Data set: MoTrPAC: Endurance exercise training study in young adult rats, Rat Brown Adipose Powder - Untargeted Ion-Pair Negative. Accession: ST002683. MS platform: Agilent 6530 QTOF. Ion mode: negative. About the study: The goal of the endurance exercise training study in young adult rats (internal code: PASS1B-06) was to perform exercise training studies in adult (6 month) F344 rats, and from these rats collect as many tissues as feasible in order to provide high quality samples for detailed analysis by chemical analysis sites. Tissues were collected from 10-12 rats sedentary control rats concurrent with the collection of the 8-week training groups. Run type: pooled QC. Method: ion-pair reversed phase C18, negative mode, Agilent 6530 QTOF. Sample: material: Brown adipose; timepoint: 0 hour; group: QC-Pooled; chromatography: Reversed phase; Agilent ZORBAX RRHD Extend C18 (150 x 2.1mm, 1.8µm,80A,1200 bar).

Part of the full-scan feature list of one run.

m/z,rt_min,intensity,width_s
480.985,2.54,5.1e3,20
556.971,2.55,5.5e3,13
456.995,2.55,4.3e3,15
400.979,2.55,3.3e3,25
538.996,2.55,3.2e3,14
574.948,2.57,3.6e3,8
638.972,2.57,3.0e3,15
440.968,2.57,2.7e3,7
562.987,2.57,2.4e3,13
510.934,2.57,2.1e3,17
299.006,2.59,9.0e3,30
474.968,2.59,5.8e3,28
516.953,2.59,4.6e3,17
498.983,2.59,3.5e3,14
396.875,2.59,2.2e3,15
616.924,2.59,2.1e3,16
435.966,2.59,2.1e3,13
141.017,2.60,9.1e3,20
381.009,2.60,7.7e3,19
374.993,2.60,6.2e3,26
463.012,2.60,4.7e3,17
232.870,2.60,4.2e3,16
598.958,2.60,2.9e3,27
592.939,2.60,2.4e3,13
621.001,2.60,2.1e3,8
217.854,2.62,2.9e3,24
296.901,2.62,2.6e3,24
494.938,2.62,2.5e3,19
314.873,2.62,2.2e3,26
518.951,2.63,2.5e3,20
640.966,2.63,2.1e3,11
249.981,2.65,2.8e3,15
318.975,2.65,2.7e3,19
394.961,2.65,2.6e3,20
276.942,2.67,3.6e3,15
440.960,2.68,2.1e3,14
574.945,2.70,2.6e3,16
358.946,2.72,3.6e3,16
409.008,2.93,2.9e3,11
305.023,2.95,4.4e3,13
307.019,2.95,2.1e3,11
327.005,2.97,2.9e3,10
129.061,2.98,7.1e3,12
196.029,2.98,4.8e3,4
287.050,2.98,3.8e3,10
369.053,3.00,2.4e3,12
387.026,3.02,2.3e3,15
207.044,3.17,7.6e3,4
306.971,3.18,2.4e3,4
296.901,3.22,2.4e3,24
504.999,3.23,3.4e3,41
440.969,3.23,3.3e3,34
534.920,3.23,2.7e3,61
476.962,3.23,2.7e3,24
638.972,3.23,2.1e3,4
158.939,3.25,7.4e3,36
316.979,3.25,5.8e3,75
340.995,3.25,4.3e3,37
434.951,3.25,3.5e3,64
368.923,3.25,2.4e3,44
558.959,3.25,2.2e3,21
436.949,3.25,2.1e3,8
398.982,3.27,6.5e3,42
416.979,3.27,3.6e3,43
334.977,3.27,2.7e3,32
232.975,3.27,2.2e3,15
412.934,3.27,2.1e3,44
531.918,3.28,2.5e3,9
390.860,3.28,2.2e3,23
518.952,3.30,2.5e3,35
616.932,3.30,2.2e3,17
370.921,3.30,2.2e3,39
492.945,3.32,3.0e3,42
392.965,3.33,5.0e3,46
422.998,3.33,4.9e3,39
498.983,3.33,4.7e3,47
814.160,3.33,3.6e3,14
574.949,3.37,3.4e3,32
522.968,3.37,2.2e3,40
580.984,3.38,2.9e3,35
410.938,3.38,2.6e3,70
638.973,3.40,2.2e3,9
529.924,3.42,3.3e3,36
368.922,3.47,2.1e3,29
365.919,3.48,3.8e3,36
189.957,3.48,3.3e3,17
249.978,3.50,4.7e3,34
425.063,3.55,8.0e3,12
291.989,3.55,7.9e3,35
429.950,3.55,3.4e3,34
134.895,3.55,2.8e3,13
531.921,3.55,2.1e3,18
349.077,3.57,9.6e3,12
443.035,3.57,8.5e3,12
440.028,3.57,5.2e3,13
633.123,3.57,3.2e3,10
482.980,3.57,2.9e3,43
591.074,3.57,2.5e3,11
525.038,3.57,2.5e3,12
589.068,3.57,2.4e3,10
588.065,3.57,2.3e3,10
557.136,3.58,5.0e3,10
465.017,3.58,3.2e3,11
447.921,3.58,3.0e3,35
347.947,3.58,2.8e3,36
435.965,3.58,2.8e3,36
135.032,3.58,2.1e3,13
267.935,3.62,3.9e3,25
383.014,3.63,4.2e3,13
507.066,3.63,4.1e3,11
406.992,3.63,3.1e3,14
114.935,3.63,2.4e3,12
431.080,3.65,3.2e3,12
511.952,3.65,2.6e3,33
475.991,3.65,2.3e3,12
436.109,3.70,4.8e3,12
298.161,3.72,2.1e3,5
168.028,3.73,2.8e3,12
516.048,3.73,2.2e3,9
346.011,3.75,7.0e3,10
320.098,3.75,4.7e3,9
366.999,3.77,1.1e4,10
132.924,3.77,6.1e3,7
102.056,3.77,5.6e3,8
678.063,3.77,2.3e3,7
500.081,3.77,2.1e3,10
187.984,3.77,2.1e3,7
215.961,3.78,7.6e3,5
151.063,3.78,5.6e3,10
115.921,3.78,4.4e3,6
227.961,3.78,3.6e3,6
201.981,3.78,3.3e3,8
100.934,3.78,2.9e3,6
349.019,3.80,7.1e3,10
128.036,3.80,2.7e3,9
336.063,3.80,2.6e3,9
353.028,3.82,4.3e3,11
515.046,3.82,3.6e3,10
368.000,3.82,2.9e3,12
337.063,3.83,3.5e3,12
371.001,3.83,3.2e3,5
537.028,3.83,2.4e3,11
467.037,3.83,2.0e3,8
258.979,3.85,3.2e3,5
261.987,3.85,2.1e3,8
124.008,3.88,4.1e3,9
326.017,3.90,2.2e3,10
463.012,3.93,2.8e3,22
556.970,3.97,3.5e3,21
534.928,3.97,2.1e3,14
381.009,3.98,4.9e3,22
474.968,3.98,4.6e3,22
267.935,3.98,4.5e3,23
456.995,3.98,3.4e3,20
232.869,3.98,2.9e3,24
476.964,3.98,2.5e3,18
412.933,3.98,2.2e3,26
236.972,4.00,5.1e3,26
511.952,4.00,3.5e3,19
574.947,4.00,2.3e3,14
531.920,4.00,2.1e3,22
59.015,4.02,2.6e3,26
353.963,4.02,2.5e3,19
598.959,4.02,2.4e3,21
232.976,4.02,2.2e3,20
374.992,4.03,4.8e3,23
251.974,4.03,2.3e3,16
611.925,4.03,2.2e3,19
605.908,4.03,2.2e3,12
400.980,4.05,2.6e3,13
340.994,4.05,2.6e3,23
482.982,4.05,2.4e3,10
492.943,4.05,2.3e3,23
491.965,4.05,2.0e3,22
529.925,4.07,4.2e3,22
189.957,4.07,4.1e3,25
416.978,4.07,2.5e3,17
576.939,4.07,2.3e3,23
398.982,4.08,5.1e3,22
347.946,4.08,4.8e3,23
498.983,4.08,2.9e3,21
574.953,4.08,2.5e3,11
687.914,4.08,2.0e3,21
316.979,4.10,3.9e3,25
118.925,4.10,2.7e3,14
244.013,4.10,2.1e3,5
580.984,4.10,2.1e3,21
434.951,4.13,3.1e3,25
422.996,4.13,2.8e3,21
141.017,4.15,7.8e3,25
965.999,4.15,5.9e3,3
429.949,4.15,4.2e3,23
435.965,4.15,3.3e3,23
1035.933,4.15,3.1e3,5
955.971,4.15,3.1e3,8
368.923,4.15,2.2e3,22
299.006,4.17,6.6e3,23
392.965,4.17,5.0e3,23
538.998,4.17,2.4e3,21
447.921,4.18,4.0e3,25
516.954,4.18,3.7e3,22
480.985,4.18,3.6e3,23
431.941,4.18,2.2e3,18
130.944,4.20,4.1e3,24
410.939,4.20,2.8e3,26
455.994,4.20,2.5e3,24
282.085,4.21,4.8e3,6
132.030,4.28,6.6e3,9
231.956,4.28,5.7e3,6
229.998,4.28,3.1e3,11
440.066,4.28,2.9e3,6
307.028,4.28,2.1e3,7
200.973,4.28,2.1e3,11
472.999,4.28,2.1e3,5
317.980,4.30,4.3e3,7
291.063,4.30,3.5e3,6
321.993,4.30,3.1e3,6
325.000,4.30,2.9e3,6
235.973,4.30,2.1e3,7
287.050,4.31,5.7e3,7
303.015,4.31,3.2e3,7
320.988,4.31,3.0e3,6
436.052,4.31,3.0e3,5
115.921,4.33,3.3e3,6
136.044,4.33,2.3e3,8
386.987,4.33,2.2e3,11
216.854,4.38,4.2e3,13
236.972,4.40,4.2e3,62
529.925,4.43,3.9e3,11
474.969,4.43,3.4e3,14
232.870,4.43,2.2e3,16
574.947,4.43,2.1e3,19
267.935,4.45,4.6e3,62
316.979,4.45,4.0e3,14
435.966,4.45,3.0e3,10
449.918,4.45,2.7e3,65
159.940,4.45,2.6e3,14
480.984,4.46,3.1e3,9
334.977,4.46,2.4e3,15
531.920,4.46,2.2e3,13
368.922,4.46,2.2e3,13
494.939,4.46,2.1e3,12
141.017,4.48,6.7e3,17
365.136,4.48,3.4e3,9
374.993,4.48,3.3e3,16
556.971,4.48,2.4e3,12
289.882,4.48,2.2e3,12
416.980,4.48,2.1e3,12
456.997,4.48,2.0e3,12
249.978,4.50,6.6e3,64
299.006,4.50,5.6e3,11
392.965,4.50,4.3e3,14
429.950,4.50,4.1e3,12
381.010,4.50,3.6e3,11
511.953,4.50,3.0e3,15
412.934,4.50,2.9e3,14
434.952,4.50,2.7e3,11
516.955,4.50,2.6e3,12
422.997,4.50,2.2e3,12
480.881,4.50,2.1e3,8
498.985,4.50,2.1e3,24
398.982,4.51,3.7e3,14
463.011,4.51,2.2e3,14
165.006,4.56,6.0e3,10
197.032,4.58,7.2e3,13
413.094,4.58,2.8e3,10
331.091,4.60,3.9e3,9
340.034,4.60,3.8e3,10
266.947,4.60,3.3e3,9
349.065,4.60,2.3e3,10
454.122,4.60,2.3e3,6
335.050,4.60,2.1e3,6
164.072,4.61,8.5e3,7
173.102,4.61,7.4e3,7
451.114,4.61,5.1e3,6
346.056,4.61,5.1e3,9
360.163,4.61,4.2e3,6
442.082,4.61,3.8e3,5
404.064,4.61,3.7e3,8
173.962,4.61,3.6e3,8
103.921,4.61,3.2e3,8
255.105,4.61,3.0e3,7
351.134,4.61,2.9e3,4
397.046,4.61,2.5e3,6
460.144,4.61,2.3e3,4
431.069,4.61,2.0e3,10
124.008,4.63,7.7e3,12
337.026,4.63,6.1e3,8
322.061,4.63,5.0e3,11
246.075,4.63,3.1e3,9
436.149,4.63,2.8e3,8
422.037,4.63,2.7e3,9
353.165,4.63,2.1e3,5
504.041,4.65,2.1e3,12
380.028,4.66,2.2e3,10
280.104,4.68,2.6e3,8
199.851,4.71,2.3e3,30
531.920,4.75,2.0e3,43
308.099,4.83,8.3e3,10
408.023,4.83,2.5e3,11
421.032,4.86,2.3e3,11
383.114,4.90,2.1e3,9
415.980,4.91,2.4e3,8
456.996,4.93,2.4e3,29
368.921,4.93,2.4e3,12
422.998,4.93,2.2e3,42
416.980,4.95,2.2e3,27
529.925,4.98,4.2e3,43
118.925,4.98,3.2e3,35
365.919,5.00,7.8e3,45
347.947,5.00,5.0e3,43
627.019,5.00,2.5e3,14
585.071,5.01,2.3e3,8
975.208,5.03,6.1e3,8
447.922,5.03,4.7e3,41
603.042,5.03,3.2e3,10
410.938,5.03,3.1e3,33
569.104,5.05,1.0e4,10
645.089,5.05,3.8e3,11
660.053,5.05,3.3e3,10
774.168,5.05,3.3e3,6
997.189,5.05,3.0e3,8
612.115,5.05,2.5e3,7
657.949,5.05,2.0e3,8
232.976,5.06,2.2e3,31
366.923,5.06,2.0e3,36
286.060,5.08,6.4e3,8
367.916,5.08,3.8e3,36
462.926,5.10,2.3e3,47
480.988,5.13,2.7e3,51
447.063,5.15,3.8e3,7
448.066,5.15,2.6e3,7
526.008,5.16,3.2e3,8
463.025,5.16,2.4e3,5
525.004,5.18,2.6e3,9
491.964,5.21,2.6e3,34
130.944,5.23,6.9e3,30
312.078,5.23,4.2e3,12
134.047,5.25,5.4e3,11
586.935,5.25,2.2e3,28
429.949,5.26,4.2e3,42
455.995,5.26,2.2e3,64
132.924,5.28,3.1e3,24
251.974,5.28,2.9e3,46
480.881,5.28,2.1e3,14
679.194,5.30,3.8e3,7
415.062,5.30,2.4e3,5
432.983,5.31,3.0e3,5
485.031,5.31,2.7e3,6
504.935,5.31,2.4e3,48
605.911,5.31,2.4e3,9
189.957,5.33,3.6e3,65
372.098,5.33,3.0e3,10
467.035,5.35,3.0e3,10
483.030,5.36,5.9e3,4
544.981,5.36,3.0e3,6
241.012,5.38,9.4e3,5
687.072,5.38,3.8e3,4
340.937,5.38,3.3e3,5
429.958,5.38,2.6e3,5
709.055,5.38,2.1e3,4
247.964,5.40,4.0e3,6
399.029,5.40,2.7e3,5
451.040,5.40,2.2e3,4
557.984,5.40,2.1e3,10
293.048,5.41,8.0e3,5
463.024,5.41,3.4e3,7
345.960,5.41,3.3e3,5
369.035,5.41,3.0e3,4
195.052,5.41,2.1e3,4
326.987,5.43,6.3e3,5
323.979,5.43,5.8e3,7
293.018,5.43,3.4e3,9
328.983,5.43,2.6e3,5
353.067,5.43,2.3e3,5
431.056,5.45,9.1e3,6
335.979,5.45,3.9e3,8
483.969,5.45,3.4e3,3
515.056,5.45,3.0e3,4
461.987,5.46,9.1e3,6
627.111,5.46,2.2e3,4
507.044,5.46,2.1e3,5
1133.122,5.48,8.7e3,4
355.042,5.48,8.4e3,7
1139.139,5.48,7.7e3,4
445.992,5.48,7.2e3,6
859.077,5.48,6.9e3,5
645.053,5.48,5.9e3,5
1148.084,5.48,5.3e3,4
1170.067,5.48,4.8e3,4
865.093,5.48,4.5e3,5
668.991,5.48,4.3e3,5
371.009,5.48,4.1e3,6
1151.092,5.48,4.0e3,4
385.972,5.48,3.7e3,8
1155.104,5.48,3.7e3,5
877.049,5.48,3.6e3,5
403.981,5.48,3.5e3,6
603.005,5.48,3.4e3,6
431.976,5.48,3.2e3,7
